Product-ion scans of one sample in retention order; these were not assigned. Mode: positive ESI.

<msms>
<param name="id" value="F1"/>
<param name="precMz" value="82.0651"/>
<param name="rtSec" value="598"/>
<data>
  <pt mz="56.9651" intensity="100"/>
</data>
</msms>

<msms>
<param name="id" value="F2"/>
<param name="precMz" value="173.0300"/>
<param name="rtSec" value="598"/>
<data>
  <pt mz="55.9347" intensity="25"/>
  <pt mz="56.9650" intensity="8"/>
  <pt mz="71.9295" intensity="5"/>
  <pt mz="72.0445" intensity="7"/>
  <pt mz="72.9372" intensity="8"/>
  <pt mz="90.9032" intensity="30"/>
  <pt mz="97.0076" intensity="79"/>
  <pt mz="99.0033" intensity="28"/>
  <pt mz="107.9512" intensity="5"/>
  <pt mz="122.0193" intensity="47"/>
  <pt mz="132.0038" intensity="7"/>
  <pt mz="148.9769" intensity="24"/>
  <pt mz="149.9405" intensity="10"/>
  <pt mz="150.0141" intensity="100"/>
</data>
</msms>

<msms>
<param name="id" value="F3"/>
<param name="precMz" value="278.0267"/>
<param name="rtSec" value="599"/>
<data>
  <pt mz="56.9651" intensity="100"/>
  <pt mz="73.9914" intensity="5"/>
  <pt mz="74.9753" intensity="5"/>
  <pt mz="92.0017" intensity="3"/>
  <pt mz="149.0232" intensity="4"/>
  <pt mz="213.9839" intensity="6"/>
  <pt mz="231.9951" intensity="79"/>
  <pt mz="232.9984" intensity="5"/>
  <pt mz="236.0714" intensity="27"/>
  <pt mz="237.0748" intensity="5"/>
  <pt mz="250.0057" intensity="89"/>
  <pt mz="251.0086" intensity="6"/>
  <pt mz="255.0110" intensity="17"/>
  <pt mz="273.0219" intensity="10"/>
</data>
</msms>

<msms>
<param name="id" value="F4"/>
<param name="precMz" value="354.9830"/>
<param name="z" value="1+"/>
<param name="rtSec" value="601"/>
<data>
  <pt mz="56.9652" intensity="5"/>
  <pt mz="58.9329" intensity="24"/>
  <pt mz="59.9905" intensity="41"/>
  <pt mz="72.0810" intensity="16"/>
  <pt mz="88.0215" intensity="21"/>
  <pt mz="91.9129" intensity="6"/>
  <pt mz="116.0530" intensity="25"/>
  <pt mz="163.9578" intensity="6"/>
  <pt mz="191.9900" intensity="5"/>
  <pt mz="223.9795" intensity="6"/>
  <pt mz="225.9765" intensity="14"/>
  <pt mz="225.9963" intensity="4"/>
  <pt mz="291.0398" intensity="6"/>
  <pt mz="354.9836" intensity="100"/>
</data>
</msms>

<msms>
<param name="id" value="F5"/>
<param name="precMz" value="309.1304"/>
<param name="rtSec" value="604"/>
<data>
  <pt mz="56.9651" intensity="17"/>
  <pt mz="71.9706" intensity="7"/>
  <pt mz="100.9093" intensity="7"/>
  <pt mz="109.0922" intensity="7"/>
  <pt mz="196.1693" intensity="9"/>
  <pt mz="280.1578" intensity="8"/>
  <pt mz="309.1320" intensity="100"/>
</data>
</msms>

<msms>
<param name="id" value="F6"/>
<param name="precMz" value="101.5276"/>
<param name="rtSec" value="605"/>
<data>
  <pt mz="56.9651" intensity="100"/>
  <pt mz="79.0178" intensity="15"/>
  <pt mz="88.0231" intensity="16"/>
</data>
</msms>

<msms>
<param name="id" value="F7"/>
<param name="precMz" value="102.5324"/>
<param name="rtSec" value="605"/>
<data>
  <pt mz="56.9651" intensity="100"/>
  <pt mz="79.0178" intensity="16"/>
  <pt mz="88.0231" intensity="17"/>
</data>
</msms>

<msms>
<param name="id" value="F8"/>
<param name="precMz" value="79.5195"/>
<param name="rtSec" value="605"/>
<data>
  <pt mz="50.9992" intensity="4"/>
  <pt mz="51.9173" intensity="5"/>
  <pt mz="53.0026" intensity="73"/>
  <pt mz="53.0389" intensity="6"/>
  <pt mz="55.0183" intensity="7"/>
  <pt mz="56.1760" intensity="4"/>
  <pt mz="56.9651" intensity="100"/>
  <pt mz="57.1535" intensity="5"/>
  <pt mz="63.9979" intensity="31"/>
  <pt mz="68.3368" intensity="6"/>
  <pt mz="69.6575" intensity="6"/>
  <pt mz="73.2498" intensity="5"/>
  <pt mz="75.3053" intensity="5"/>
  <pt mz="76.8487" intensity="5"/>
</data>
</msms>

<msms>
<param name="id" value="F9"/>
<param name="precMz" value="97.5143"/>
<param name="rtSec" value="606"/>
<data>
  <pt mz="55.9347" intensity="15"/>
  <pt mz="56.9651" intensity="100"/>
  <pt mz="72.9372" intensity="15"/>
  <pt mz="87.0040" intensity="7"/>
  <pt mz="90.9475" intensity="9"/>
</data>
</msms>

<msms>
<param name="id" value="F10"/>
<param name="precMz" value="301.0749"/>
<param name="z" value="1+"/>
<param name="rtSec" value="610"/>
<data>
  <pt mz="51.0177" intensity="3"/>
  <pt mz="52.9887" intensity="2"/>
  <pt mz="56.9651" intensity="14"/>
  <pt mz="71.0172" intensity="3"/>
  <pt mz="104.1062" intensity="3"/>
  <pt mz="134.1405" intensity="3"/>
  <pt mz="143.1816" intensity="3"/>
  <pt mz="184.0731" intensity="4"/>
  <pt mz="201.0713" intensity="3"/>
  <pt mz="301.0753" intensity="100"/>
</data>
</msms>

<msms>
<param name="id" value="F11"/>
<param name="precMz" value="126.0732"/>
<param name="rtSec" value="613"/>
<data>
  <pt mz="56.9651" intensity="100"/>
  <pt mz="71.9519" intensity="12"/>
  <pt mz="84.9597" intensity="88"/>
  <pt mz="93.0366" intensity="9"/>
  <pt mz="102.9702" intensity="36"/>
  <pt mz="120.9808" intensity="24"/>
</data>
</msms>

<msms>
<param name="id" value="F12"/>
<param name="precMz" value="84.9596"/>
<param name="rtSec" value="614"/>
<data>
  <pt mz="53.0027" intensity="10"/>
  <pt mz="56.9650" intensity="100"/>
  <pt mz="71.9520" intensity="10"/>
  <pt mz="80.0088" intensity="6"/>
  <pt mz="84.9596" intensity="14"/>
</data>
</msms>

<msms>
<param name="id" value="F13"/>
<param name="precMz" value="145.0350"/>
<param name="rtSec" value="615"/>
<data>
  <pt mz="56.9650" intensity="9"/>
  <pt mz="62.9292" intensity="100"/>
  <pt mz="84.9596" intensity="11"/>
  <pt mz="88.0756" intensity="11"/>
  <pt mz="97.0077" intensity="20"/>
  <pt mz="99.0802" intensity="3"/>
  <pt mz="102.9701" intensity="3"/>
  <pt mz="103.9554" intensity="4"/>
  <pt mz="121.9661" intensity="68"/>
  <pt mz="122.0192" intensity="15"/>
</data>
</msms>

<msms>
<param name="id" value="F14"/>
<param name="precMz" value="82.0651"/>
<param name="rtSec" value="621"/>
<data>
  <pt mz="56.9651" intensity="100"/>
</data>
</msms>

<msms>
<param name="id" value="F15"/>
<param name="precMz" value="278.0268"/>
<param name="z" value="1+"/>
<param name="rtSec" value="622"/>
<data>
  <pt mz="56.9651" intensity="100"/>
  <pt mz="57.0702" intensity="5"/>
  <pt mz="73.9914" intensity="6"/>
  <pt mz="74.9754" intensity="6"/>
  <pt mz="92.0018" intensity="4"/>
  <pt mz="213.9839" intensity="6"/>
  <pt mz="231.9950" intensity="83"/>
  <pt mz="232.9984" intensity="5"/>
  <pt mz="236.0715" intensity="27"/>
  <pt mz="237.0746" intensity="6"/>
  <pt mz="250.0056" intensity="98"/>
  <pt mz="251.0089" intensity="6"/>
  <pt mz="255.0109" intensity="21"/>
  <pt mz="273.0213" intensity="13"/>
</data>
</msms>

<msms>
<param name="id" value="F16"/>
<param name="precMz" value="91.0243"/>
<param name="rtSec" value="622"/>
<data>
  <pt mz="56.9651" intensity="100"/>
  <pt mz="57.9351" intensity="3"/>
</data>
</msms>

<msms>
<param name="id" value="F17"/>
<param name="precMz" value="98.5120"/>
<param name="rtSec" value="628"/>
<data>
  <pt mz="55.9347" intensity="10"/>
  <pt mz="56.9651" intensity="100"/>
  <pt mz="72.9373" intensity="11"/>
  <pt mz="90.9478" intensity="8"/>
</data>
</msms>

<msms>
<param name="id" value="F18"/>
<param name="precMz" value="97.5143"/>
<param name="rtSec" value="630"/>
<data>
  <pt mz="55.9347" intensity="11"/>
  <pt mz="56.9651" intensity="100"/>
  <pt mz="72.9372" intensity="11"/>
  <pt mz="87.0040" intensity="4"/>
  <pt mz="90.9477" intensity="5"/>
</data>
</msms>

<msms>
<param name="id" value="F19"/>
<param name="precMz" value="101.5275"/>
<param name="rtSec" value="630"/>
<data>
  <pt mz="56.9651" intensity="100"/>
  <pt mz="79.0178" intensity="17"/>
  <pt mz="88.0231" intensity="17"/>
</data>
</msms>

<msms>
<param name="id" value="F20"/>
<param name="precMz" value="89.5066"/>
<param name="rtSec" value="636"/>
<data>
  <pt mz="55.9347" intensity="65"/>
  <pt mz="56.9651" intensity="100"/>
  <pt mz="57.9351" intensity="5"/>
  <pt mz="72.9372" intensity="60"/>
  <pt mz="87.0040" intensity="15"/>
</data>
</msms>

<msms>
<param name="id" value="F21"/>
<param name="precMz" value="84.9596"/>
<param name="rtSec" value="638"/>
<data>
  <pt mz="53.0025" intensity="12"/>
  <pt mz="56.9651" intensity="100"/>
  <pt mz="84.9597" intensity="32"/>
</data>
</msms>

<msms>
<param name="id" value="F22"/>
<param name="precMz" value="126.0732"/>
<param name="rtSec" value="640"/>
<data>
  <pt mz="56.9651" intensity="100"/>
  <pt mz="71.9519" intensity="12"/>
  <pt mz="84.9597" intensity="82"/>
  <pt mz="93.0366" intensity="8"/>
  <pt mz="102.9703" intensity="35"/>
  <pt mz="120.9808" intensity="22"/>
</data>
</msms>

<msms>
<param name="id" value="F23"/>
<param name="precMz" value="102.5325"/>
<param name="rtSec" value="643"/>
<data>
  <pt mz="56.9651" intensity="100"/>
  <pt mz="79.0178" intensity="14"/>
  <pt mz="88.0231" intensity="14"/>
</data>
</msms>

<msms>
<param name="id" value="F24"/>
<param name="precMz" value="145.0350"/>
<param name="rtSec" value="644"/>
<data>
  <pt mz="56.9651" intensity="8"/>
  <pt mz="62.9293" intensity="100"/>
  <pt mz="84.9597" intensity="6"/>
  <pt mz="88.0757" intensity="9"/>
  <pt mz="97.0076" intensity="11"/>
  <pt mz="103.9557" intensity="4"/>
  <pt mz="121.9661" intensity="62"/>
  <pt mz="122.0191" intensity="11"/>
</data>
</msms>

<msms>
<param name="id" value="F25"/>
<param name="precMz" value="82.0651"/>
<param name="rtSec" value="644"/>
<data>
  <pt mz="56.9651" intensity="100"/>
</data>
</msms>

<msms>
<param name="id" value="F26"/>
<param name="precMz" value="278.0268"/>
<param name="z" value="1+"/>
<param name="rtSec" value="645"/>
<data>
  <pt mz="56.9651" intensity="100"/>
  <pt mz="73.9914" intensity="5"/>
  <pt mz="74.9754" intensity="7"/>
  <pt mz="92.0019" intensity="3"/>
  <pt mz="149.0232" intensity="4"/>
  <pt mz="213.9836" intensity="6"/>
  <pt mz="231.9951" intensity="82"/>
  <pt mz="232.9981" intensity="6"/>
  <pt mz="236.0716" intensity="30"/>
  <pt mz="237.0748" intensity="5"/>
  <pt mz="250.0057" intensity="94"/>
  <pt mz="251.0083" intensity="7"/>
  <pt mz="255.0110" intensity="20"/>
  <pt mz="273.0220" intensity="13"/>
</data>
</msms>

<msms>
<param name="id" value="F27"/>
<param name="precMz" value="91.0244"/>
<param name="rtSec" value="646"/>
<data>
  <pt mz="52.0186" intensity="5"/>
  <pt mz="56.9651" intensity="100"/>
  <pt mz="57.9352" intensity="7"/>
</data>
</msms>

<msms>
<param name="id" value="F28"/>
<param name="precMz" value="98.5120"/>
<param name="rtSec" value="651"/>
<data>
  <pt mz="55.9347" intensity="11"/>
  <pt mz="56.9651" intensity="100"/>
  <pt mz="59.9385" intensity="5"/>
  <pt mz="72.9370" intensity="18"/>
  <pt mz="87.0040" intensity="5"/>
</data>
</msms>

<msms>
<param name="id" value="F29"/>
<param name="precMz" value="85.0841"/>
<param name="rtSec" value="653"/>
<data>
  <pt mz="56.9651" intensity="100"/>
  <pt mz="61.9988" intensity="6"/>
  <pt mz="62.8986" intensity="6"/>
  <pt mz="62.9725" intensity="6"/>
</data>
</msms>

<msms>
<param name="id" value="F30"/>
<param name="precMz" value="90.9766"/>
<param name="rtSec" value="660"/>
<data>
  <pt mz="56.9651" intensity="100"/>
  <pt mz="57.9349" intensity="10"/>
  <pt mz="88.0230" intensity="4"/>
</data>
</msms>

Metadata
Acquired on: Q Exactive
Run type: blank
Method: positive mode
Dataset: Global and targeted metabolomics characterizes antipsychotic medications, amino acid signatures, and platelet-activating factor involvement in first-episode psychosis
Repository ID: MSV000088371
